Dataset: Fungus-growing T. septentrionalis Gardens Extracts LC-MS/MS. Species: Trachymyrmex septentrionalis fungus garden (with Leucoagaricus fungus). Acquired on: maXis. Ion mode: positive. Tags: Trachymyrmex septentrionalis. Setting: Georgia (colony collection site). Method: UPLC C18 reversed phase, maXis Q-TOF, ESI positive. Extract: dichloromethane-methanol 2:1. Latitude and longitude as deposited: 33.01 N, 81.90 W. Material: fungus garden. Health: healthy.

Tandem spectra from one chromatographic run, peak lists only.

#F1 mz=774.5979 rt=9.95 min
strong (>30%): 327.0733 453.2102 511.3552 603.5390 604.5345 719.5143 772.5854
medium (5-30%): 195.0013 512.3591 579.3605

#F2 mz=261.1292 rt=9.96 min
strong (>30%): 261.1313
medium (5-30%): 126.9529 132.9699 134.1012 186.0604
weak (<5%): 117.9575

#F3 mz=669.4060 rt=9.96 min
strong (>30%): 149.0592 221.0467 239.0519 669.4050
medium (5-30%): 115.0895 354.0886 465.2223 479.2381 543.2584 565.3509

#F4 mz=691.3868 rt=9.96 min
strong (>30%): 689.4982 691.3831
medium (5-30%): 161.1308 201.1600 377.3127 448.2731 466.2518 577.3658 578.3769 579.3875

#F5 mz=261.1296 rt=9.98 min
strong (>30%): 261.1296
medium (5-30%): 125.0779 152.9855 163.0796 175.1513 180.9776 186.0455 192.8719 215.8868 219.8696

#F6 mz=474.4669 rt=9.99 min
strong (>30%): 167.9909 474.4632
medium (5-30%): 119.0903 133.1037 139.1147 177.1612 182.1520 352.0183 392.3880 393.3833

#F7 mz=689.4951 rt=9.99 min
strong (>30%): 577.3629 579.3917 689.4887
medium (5-30%): 167.0628 169.0537 241.0704 315.1359 448.2704 466.2267 578.3509

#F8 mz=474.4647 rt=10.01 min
strong (>30%): 167.9954
medium (5-30%): 98.1019 111.0767 121.1035 149.1294 177.1230 187.9812 213.0438 226.0477 471.3202

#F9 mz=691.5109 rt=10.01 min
strong (>30%): 689.4989 691.5107
medium (5-30%): 149.1311 467.2621 577.3663 579.3956
weak (<5%): 135.1145 353.1267 468.2665 580.3830

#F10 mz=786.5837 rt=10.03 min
strong (>30%): 194.9992 786.5866
medium (5-30%): 184.0757 244.1415 279.0892 291.1259 672.4325 675.4636 784.1227 784.5652

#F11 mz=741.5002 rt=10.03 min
strong (>30%): 739.5046 741.4960
medium (5-30%): 111.0705 124.0873 135.0714 170.9721 195.0010 575.4519 683.4183 684.4255

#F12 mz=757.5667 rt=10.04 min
strong (>30%): 757.5696
medium (5-30%): 191.1437 195.0030 215.0444 271.1056 365.1536 515.3778 544.3679 645.4334 755.5093

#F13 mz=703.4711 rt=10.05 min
strong (>30%): 703.4669
medium (5-30%): 191.1408 192.1498 215.0485 271.1106 319.1621 365.1474 365.1878 701.4449 701.6605

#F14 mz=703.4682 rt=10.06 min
strong (>30%): 703.4719
medium (5-30%): 191.1389 197.0240 215.0480 271.1126
weak (<5%): 149.1321 216.0480 272.1201 309.0931 520.3725

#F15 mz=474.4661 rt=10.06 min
strong (>30%): 167.9857 474.4683
medium (5-30%): 112.0818 119.0761 126.0892 168.9925 189.1664 267.2493 315.1547 392.3796

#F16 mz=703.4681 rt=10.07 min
strong (>30%): 703.4728
medium (5-30%): 191.1448 192.1460 215.0470 271.1140 427.2405 683.4279 701.4190 701.4680 701.5054

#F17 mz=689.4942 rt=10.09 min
strong (>30%): 659.4442 689.4940
medium (5-30%): 349.1460 550.4523 577.3654 578.3602 579.3726 660.4518 661.4363 687.4813

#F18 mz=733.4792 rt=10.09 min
strong (>30%): 733.4835
medium (5-30%): 215.1221 216.0874 251.0406 267.0913 325.2680 392.2584 563.4958 702.4537 731.4507

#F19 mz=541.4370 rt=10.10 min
strong (>30%): 261.1210 401.2843 541.4329
medium (5-30%): 105.0694 107.0833 109.1051 147.1183 167.9948 175.0139 402.2824

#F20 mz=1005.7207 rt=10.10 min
strong (>30%): 1005.7204
medium (5-30%): 109.1026 307.2518 308.2614 1003.7543
weak (<5%): 153.0513 733.4538 939.4210 1001.7134 1002.7421

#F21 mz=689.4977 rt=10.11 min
strong (>30%): 689.4961
medium (5-30%): 173.0798 182.0838 465.2420 549.4691 577.3619 659.4431 660.4420 687.4455 687.4772

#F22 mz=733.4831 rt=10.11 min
strong (>30%): 733.4775
medium (5-30%): 135.1188 217.1009 467.2371 514.2503 564.5107 593.3698 607.3903 718.4717 730.4825

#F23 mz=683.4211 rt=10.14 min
strong (>30%): 431.1409 453.2258 557.2717 579.3681 683.4158
medium (5-30%): 109.0998 251.0464 327.0933 454.2218 681.5451

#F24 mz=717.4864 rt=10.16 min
strong (>30%): 549.4441 717.4800
medium (5-30%): 210.0195 243.0608 255.0623 279.2465 535.4675 550.4478 593.3747 672.4490

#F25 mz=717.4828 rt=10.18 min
strong (>30%): 549.4473 717.4838
medium (5-30%): 270.1000 289.2402 333.1070 356.1888 364.3619 467.2773 550.4484 652.2242

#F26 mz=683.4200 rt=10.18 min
strong (>30%): 166.0974 327.0762 353.0966 453.2108 479.2401 557.2758 579.3472 683.4117
medium (5-30%): 187.1502 454.2112

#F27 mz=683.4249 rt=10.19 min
strong (>30%): 353.0923 354.0983 453.2143 479.2436 557.2643 558.2684 579.3598 605.3756 683.4266
medium (5-30%): 133.0949

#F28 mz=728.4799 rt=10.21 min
strong (>30%): 579.3600 683.4223 684.4296
medium (5-30%): 329.0981 431.1309 453.2155 479.2361 557.2831 605.3734 685.4362

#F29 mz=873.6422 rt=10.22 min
strong (>30%): 873.6426
medium (5-30%): 170.9708 594.2851 705.3976 706.4004
weak (<5%): 173.0778 239.0313 390.0753 594.4230 871.6321

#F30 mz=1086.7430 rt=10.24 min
strong (>30%): 1086.7491
medium (5-30%): 415.1867 443.1729 460.1957 542.4490 549.4484 918.6923 1026.7266 1051.7391 1084.7266

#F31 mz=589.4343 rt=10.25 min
strong (>30%): 309.1237 449.2776 589.4401
medium (5-30%): 115.9581 174.9985 193.1195 253.0606 325.1769 328.1024 587.5028

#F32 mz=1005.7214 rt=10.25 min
strong (>30%): 1005.7190
medium (5-30%): 173.0108 306.2437 307.2594 326.1675 429.1300 837.6721 892.6433 1002.7219 1003.7149

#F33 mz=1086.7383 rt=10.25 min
strong (>30%): 549.4532 563.4600 1086.7513
medium (5-30%): 176.0651 541.4369 542.4426 554.2161 1083.7396 1084.7041 1084.7460

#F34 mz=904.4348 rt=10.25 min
strong (>30%): 170.9671 181.0442 340.9253 901.5901
medium (5-30%): 128.9328 213.0192 266.9105 271.2234 531.3986 599.5024

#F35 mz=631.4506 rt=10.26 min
strong (>30%): 563.4604 564.4636 589.4399
medium (5-30%): 193.0253 449.2876 516.2055 523.4804 622.0363 629.4576 629.5571

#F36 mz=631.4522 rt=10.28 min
strong (>30%): 563.4599 564.4687
medium (5-30%): 129.0721 449.2751 565.4678 586.5145 589.4365 590.4258 591.4297 623.0160

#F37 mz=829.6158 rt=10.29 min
strong (>30%): 829.6163
weak (<5%): 96.0877 148.0909 199.0746 273.9849 369.2019 480.3293 549.5500 590.4708 827.5927

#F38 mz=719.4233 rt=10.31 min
strong (>30%): 143.1478 147.1424 167.9828 203.0373 296.1104 427.2415 550.4403 607.2968 607.3566 717.4764

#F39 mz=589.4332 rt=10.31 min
strong (>30%): 309.1228 449.2780 589.4392
medium (5-30%): 98.9810 207.0024 310.1252 370.0546 450.2768 586.5469 587.5192

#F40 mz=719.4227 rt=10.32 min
strong (>30%): 495.2633 551.3357 607.3941 719.4216
medium (5-30%): 185.0453 496.2665 552.3572 608.3932 663.4596 664.4476

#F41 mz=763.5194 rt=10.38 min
strong (>30%): 101.0693
medium (5-30%): 104.1082 109.0944 124.0879 195.0005 300.2519 396.2956 589.5166 621.4885 720.4414

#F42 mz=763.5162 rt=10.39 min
strong (>30%): 101.0717
medium (5-30%): 97.0787 100.0733 145.9949 189.0026 417.2200 456.9962 507.5070 564.4828 760.5897

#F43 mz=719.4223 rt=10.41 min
strong (>30%): 495.2637 551.3265 607.3787 663.4339
medium (5-30%): 355.0784 439.1994 496.2427 608.3943 658.5379 717.5060

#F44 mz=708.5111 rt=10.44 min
strong (>30%): 439.2071 495.2647 551.3282 607.3904 608.3949 663.4540 664.4520
medium (5-30%): 496.2728 552.3314 708.5051

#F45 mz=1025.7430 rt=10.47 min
strong (>30%): 1025.7562
medium (5-30%): 158.9633 174.1543 260.1335 283.2585 307.2591 406.8059 434.1786 472.2403 1023.7646

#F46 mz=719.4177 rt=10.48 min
strong (>30%): 719.4169
medium (5-30%): 200.0477 285.2574 322.1219 488.4373 493.1512 551.3224 663.4310 717.4851 717.5518

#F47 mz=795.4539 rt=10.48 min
strong (>30%): 194.9996 795.4469
medium (5-30%): 161.1250 603.5287 755.5172 793.4686
weak (<5%): 181.0165 364.0895 625.5092 756.5291

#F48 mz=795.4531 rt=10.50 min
strong (>30%): 195.0043 795.4525
medium (5-30%): 580.5349 603.5422 755.5090 756.5051 793.5070
weak (<5%): 386.3455 733.5658 793.5742

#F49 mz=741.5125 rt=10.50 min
strong (>30%): 741.5104
medium (5-30%): 163.0377 167.9965 201.0070 353.1079 406.3047 490.3027 592.5212 697.0016 697.4332

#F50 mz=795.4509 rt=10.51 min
strong (>30%): 195.0027 795.4554
medium (5-30%): 603.5287 603.5606 755.5055 793.5202
weak (<5%): 109.0950 625.5259 724.4064 756.5355

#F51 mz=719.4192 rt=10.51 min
strong (>30%): 719.4251
medium (5-30%): 124.9385 125.1334 136.1214 495.2526 496.2856 589.4701 653.4503 663.4482 717.4978

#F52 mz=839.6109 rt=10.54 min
strong (>30%): 839.6110
medium (5-30%): 216.9256 217.1092 246.9225 340.1982 594.5338 669.5601 803.5616 837.6096 837.6898

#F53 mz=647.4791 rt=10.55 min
strong (>30%): 577.4814 578.4874
medium (5-30%): 187.0776 193.1010 227.1162 251.1108 317.1942 579.4630 579.4859 589.4886

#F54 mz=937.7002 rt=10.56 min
strong (>30%): 937.6931
weak (<5%): 95.0865 162.0821 275.2770 433.2309 596.1590 599.5184 655.2008 681.4565 768.2758

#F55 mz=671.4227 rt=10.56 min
strong (>30%): 671.4182
medium (5-30%): 125.1268 133.0234 141.0589 195.0582 299.0341 360.1754 443.0323 642.5601 669.5750

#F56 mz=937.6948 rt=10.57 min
strong (>30%): 937.6932
medium (5-30%): 308.2667
weak (<5%): 283.2615 307.2628 309.2855 415.3903 470.0832 596.1617 867.6978 934.7379

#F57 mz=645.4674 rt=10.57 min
strong (>30%): 577.4818 578.4844
medium (5-30%): 121.1071 149.1364 225.0889 237.0912 265.1284 563.4866 579.4918
weak (<5%): 147.0936

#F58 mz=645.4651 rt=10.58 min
strong (>30%): 577.4737
medium (5-30%): 163.1441 187.0710 225.0896 265.1255 563.4448 578.4805 579.4820 579.5157 604.4504

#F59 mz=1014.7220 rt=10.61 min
strong (>30%): 1014.7175
medium (5-30%): 172.9787 217.1006 241.0859 406.1863 455.1724 782.5588 1009.7691 1010.7570 1012.7016

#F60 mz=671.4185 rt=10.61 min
strong (>30%): 671.4139
medium (5-30%): 164.0026 197.0213 260.8073 603.4954 604.4986 647.9337 668.5869 669.3088 669.4438

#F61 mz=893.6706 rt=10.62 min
strong (>30%): 893.6664
medium (5-30%): 539.2365
weak (<5%): 263.2322 283.2695 307.2598 319.2262 613.4704 854.6221 890.6743 891.6848

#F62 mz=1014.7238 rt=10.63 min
strong (>30%): 1014.7202
medium (5-30%): 388.1734 404.1584 406.1816 486.3575 954.6915 955.7125 1010.7714 1011.7576 1012.6948

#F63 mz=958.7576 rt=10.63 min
strong (>30%): 307.2617 308.2669 309.2778
medium (5-30%): 145.1725 260.1712 265.1859 310.2805 893.6563 955.7433 958.7536

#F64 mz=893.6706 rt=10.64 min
strong (>30%): 893.6743
weak (<5%): 168.0032 284.2634 301.2130 454.2206 553.3661 577.4838 597.4930 853.6092 854.6298

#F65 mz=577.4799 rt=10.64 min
strong (>30%): 577.4746
medium (5-30%): 281.1648 392.9905 405.1839 412.3593 470.9443 477.2138 539.3297 574.5900 575.4661

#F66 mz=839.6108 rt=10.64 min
strong (>30%): 839.6149
medium (5-30%): 286.9831 289.0850 292.0988 339.0051 471.2455 734.5160 787.5403 837.5871 837.6910

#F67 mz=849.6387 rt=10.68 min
strong (>30%): 849.6384
weak (<5%): 177.1586 226.9469 271.2107 401.1952 577.4963 664.3122 683.4187 780.4822 787.4778

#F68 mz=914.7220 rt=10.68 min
strong (>30%): 307.2602 309.2749 310.2795
medium (5-30%): 95.0828 137.1332 252.2667 293.1682 308.2657 309.2403 370.1414

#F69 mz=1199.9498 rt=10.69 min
strong (>30%): 577.4763 578.4777
medium (5-30%): 579.4858 599.4559
weak (<5%): 577.5577

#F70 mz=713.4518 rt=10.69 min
strong (>30%): 577.4803
medium (5-30%): 210.9638 301.2872 318.0947 363.1786 365.0331 557.4316 578.4802 579.4735 671.4132

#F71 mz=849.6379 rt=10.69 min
strong (>30%): 849.6384
weak (<5%): 108.0884 112.1123 115.0776 283.2556 308.2607 435.1881 577.4728 579.3608 709.4436

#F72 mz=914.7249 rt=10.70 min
strong (>30%): 307.2592 309.2752
medium (5-30%): 123.1139 137.1688 149.1284 273.0667 308.2658 310.2839 577.4855 914.7185

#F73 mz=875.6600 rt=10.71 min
strong (>30%): 875.6595
medium (5-30%): 691.4838 809.4703
weak (<5%): 181.9821 405.2083 565.3493 593.2680 623.5290 705.5066 831.6591

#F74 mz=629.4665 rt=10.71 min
strong (>30%): 629.4739
medium (5-30%): 208.9795 262.2257 265.1844 294.0942 435.2462 461.4041 489.3080 588.3993 627.4590

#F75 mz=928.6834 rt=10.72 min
strong (>30%): 928.6782
medium (5-30%): 110.0777 182.1192 253.0270 258.1920 355.0723 381.2239 868.6583 925.7737 926.6740

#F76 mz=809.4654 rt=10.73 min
strong (>30%): 809.4731
medium (5-30%): 198.9750 806.6349
weak (<5%): 137.1297 149.1137 199.9740 269.1260 337.1136 768.4547 777.0625

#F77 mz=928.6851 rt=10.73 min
strong (>30%): 928.6815
medium (5-30%): 102.0750 298.1367 360.1434 547.0682 586.3660 924.7495 925.7744 926.6679 926.7280

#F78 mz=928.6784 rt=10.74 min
strong (>30%): 928.6837
medium (5-30%): 199.0900 290.1730 362.1570 501.2241 867.9786 924.7663 925.7919 926.6123 926.6728

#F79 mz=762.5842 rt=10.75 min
strong (>30%): 762.5914
medium (5-30%): 251.1253 288.1196 408.2183 494.3464 520.3252 539.3343 650.4739 651.4724 759.5809

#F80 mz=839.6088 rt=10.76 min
strong (>30%): 839.6148
medium (5-30%): 175.0995 217.0980 223.0925 284.9989 472.0097 530.3236 686.4203 837.1709 837.6769

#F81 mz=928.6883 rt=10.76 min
strong (>30%): 928.6890
medium (5-30%): 110.0672 359.3429 362.1656 861.6523 862.6508 868.6725 925.6908 925.7757 926.6614

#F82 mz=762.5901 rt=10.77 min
strong (>30%): 762.5887
medium (5-30%): 184.0643 400.2585 418.2538 577.4727 623.3558 650.4538 651.4655 652.4759 759.1868

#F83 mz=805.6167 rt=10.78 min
strong (>30%): 805.6147
medium (5-30%): 198.9753 577.4722
weak (<5%): 192.1443 591.4058 709.4460 737.4766 740.4848 787.4852 788.4728

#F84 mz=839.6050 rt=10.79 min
strong (>30%): 839.5992
medium (5-30%): 117.9672 217.1893 268.9329 363.1775 483.3908 577.2667 603.4883 836.6285 836.6698

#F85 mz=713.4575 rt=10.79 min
strong (>30%): 577.4734 578.4782
medium (5-30%): 115.9672 189.1305 231.0798 323.2178 361.0494 389.2776 462.0488 581.8387

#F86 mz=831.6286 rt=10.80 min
strong (>30%): 831.6305
weak (<5%): 225.0451 267.0806 285.0972 286.0983 683.4217 684.4302 685.4309 787.4845 788.4984

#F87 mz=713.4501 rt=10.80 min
strong (>30%): 577.4847
medium (5-30%): 167.9900 236.1603 285.2361 378.3364 578.4893 611.4034 647.5692 650.6434 696.5637

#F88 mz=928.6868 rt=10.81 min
strong (>30%): 928.6763
medium (5-30%): 362.1607 378.1616 861.6473 868.6658 925.8071 926.6769
weak (<5%): 380.1511 671.4404 926.7405

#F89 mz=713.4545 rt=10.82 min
strong (>30%): 577.4725 578.4791
medium (5-30%): 158.9634 161.0171 299.2655 409.2243 577.3776 577.4104 579.4519 713.4645

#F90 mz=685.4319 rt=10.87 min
strong (>30%): 120.9664 145.9943 157.1442 168.9721 311.2975 318.0362 323.1390 523.4673 563.4540 683.6171

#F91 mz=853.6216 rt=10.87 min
strong (>30%): 851.6009 853.6140
medium (5-30%): 152.1035 218.1427 239.0935 296.9908 547.4510 578.5236 717.4987 829.5650

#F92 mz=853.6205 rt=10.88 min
strong (>30%): 853.6240
medium (5-30%): 112.1135 137.0587 164.0457 183.1024 218.1426 381.1366 850.6452 851.6383 851.6885

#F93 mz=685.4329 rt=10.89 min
strong (>30%): 685.4341
medium (5-30%): 177.1241 200.0768 323.1506 347.2826 400.3234 502.3661 506.3408 545.4592 683.4366

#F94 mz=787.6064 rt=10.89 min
strong (>30%): 787.6041
weak (<5%): 124.0860 195.0002 216.0468 216.9244 241.2036 307.2578 717.4785 718.4824 786.0325

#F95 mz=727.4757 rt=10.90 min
strong (>30%): 591.5005 592.4954
medium (5-30%): 158.9725 162.0714 167.9911 359.1674 685.4214 686.4385 686.4829 727.4736

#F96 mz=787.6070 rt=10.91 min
strong (>30%): 787.6084
weak (<5%): 195.0068 310.2861 340.1415 589.5039 707.1310 717.5132 783.5145 784.1522 785.5084

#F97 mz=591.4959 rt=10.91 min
strong (>30%): 591.4984
medium (5-30%): 177.1151 218.1612 282.2744 379.3127 496.9328 549.5288 589.4235

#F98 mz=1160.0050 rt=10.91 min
strong (>30%): 591.4922 592.4964
medium (5-30%): 593.5007

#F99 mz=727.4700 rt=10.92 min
strong (>30%): 591.4927 592.4957 685.4358
medium (5-30%): 193.0860 686.4291 687.4453 689.0171 706.1456 725.1466 725.5954

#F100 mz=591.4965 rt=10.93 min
strong (>30%): 591.4934
medium (5-30%): 195.0952 219.0127 227.0464 266.2088 316.1703 337.2531 367.2383 571.4828 589.4123

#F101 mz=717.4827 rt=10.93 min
strong (>30%): 197.0649 265.0749 456.1302 591.5049 592.4974 632.7865 643.4734 656.2474 671.5024 714.6136

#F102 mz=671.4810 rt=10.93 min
strong (>30%): 671.4792
medium (5-30%): 132.0817 173.0138 202.0628 304.1742 351.3128 509.4582 547.4512 629.4758 631.4678

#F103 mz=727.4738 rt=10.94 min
strong (>30%): 591.4902 592.4985 685.4359
medium (5-30%): 121.0946 161.0192 381.2556 577.4673 593.4959 627.5238 727.4650

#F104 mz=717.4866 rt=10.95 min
strong (>30%): 717.4882
medium (5-30%): 145.0659 170.0988 197.1231 220.0023 249.0890 591.4871 685.4750 715.4739 715.5960

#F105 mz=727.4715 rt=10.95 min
strong (>30%): 591.4975 592.4986 685.4229
medium (5-30%): 426.9941 567.2478 593.5064 686.4330 687.4449 724.4739 725.2001

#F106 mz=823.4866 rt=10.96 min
strong (>30%): 823.4847
medium (5-30%): 120.9872 239.2338 250.9725 656.2806 820.5096 821.5802
weak (<5%): 114.0809 198.9740 821.6832

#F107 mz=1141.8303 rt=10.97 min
strong (>30%): 1141.8345
medium (5-30%): 243.9453 287.2129 537.2196 575.4351 591.3928 591.4969 779.4755 940.7407 1069.7324

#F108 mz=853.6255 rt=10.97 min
strong (>30%): 853.6277
medium (5-30%): 112.1134 189.1611 216.9206 294.2085 521.1780 525.2754 687.4434 849.6241 851.5742

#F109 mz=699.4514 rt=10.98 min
strong (>30%): 699.4485
medium (5-30%): 211.2062 280.0689 299.2473 401.2014 557.4490 561.2398 621.3802 629.4960 697.4453

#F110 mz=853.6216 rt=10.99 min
strong (>30%): 853.6251
medium (5-30%): 137.1301 270.9640 411.3544 449.1996 591.4893 686.4582 745.5563 792.9875 851.5392

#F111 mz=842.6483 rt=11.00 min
strong (>30%): 839.6146 840.6064 842.6458
medium (5-30%): 168.9941 170.9662 205.0810 221.1373 376.2519 799.3539 839.4715

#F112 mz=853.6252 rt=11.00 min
strong (>30%): 853.6270
medium (5-30%): 258.1086 259.1975 278.1359 281.1254 284.9050 337.2316 513.4035 851.4994 851.6008

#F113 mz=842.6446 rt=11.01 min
strong (>30%): 839.6077 840.6089 842.6407
medium (5-30%): 257.2214 616.3839 730.5184 731.5123 816.8987 839.7024
weak (<5%): 823.8641

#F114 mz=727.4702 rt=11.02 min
strong (>30%): 591.4951 592.4960
medium (5-30%): 169.0074 240.1188 593.4914 685.4273 686.4495 725.1480 725.4952 727.4713

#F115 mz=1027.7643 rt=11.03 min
strong (>30%): 1027.7612
medium (5-30%): 283.2595
weak (<5%): 226.9537 291.1658 309.2776 824.5087 875.7174 968.7561 1023.6158 1024.6254

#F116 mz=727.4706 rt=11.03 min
strong (>30%): 591.4931
medium (5-30%): 149.1293 154.9910 592.4967 593.5020 594.5124 681.5052 685.3770 685.4348 706.4050

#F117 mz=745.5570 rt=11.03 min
strong (>30%): 717.4889 743.5705
medium (5-30%): 177.0427 441.3064 521.2975 521.3276 591.4905 633.4046 673.4108 702.4410

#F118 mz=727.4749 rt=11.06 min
strong (>30%): 591.4965 592.5023
medium (5-30%): 159.0439 207.0548 437.0410 593.5104 685.4665 724.4821 724.6487 725.1345
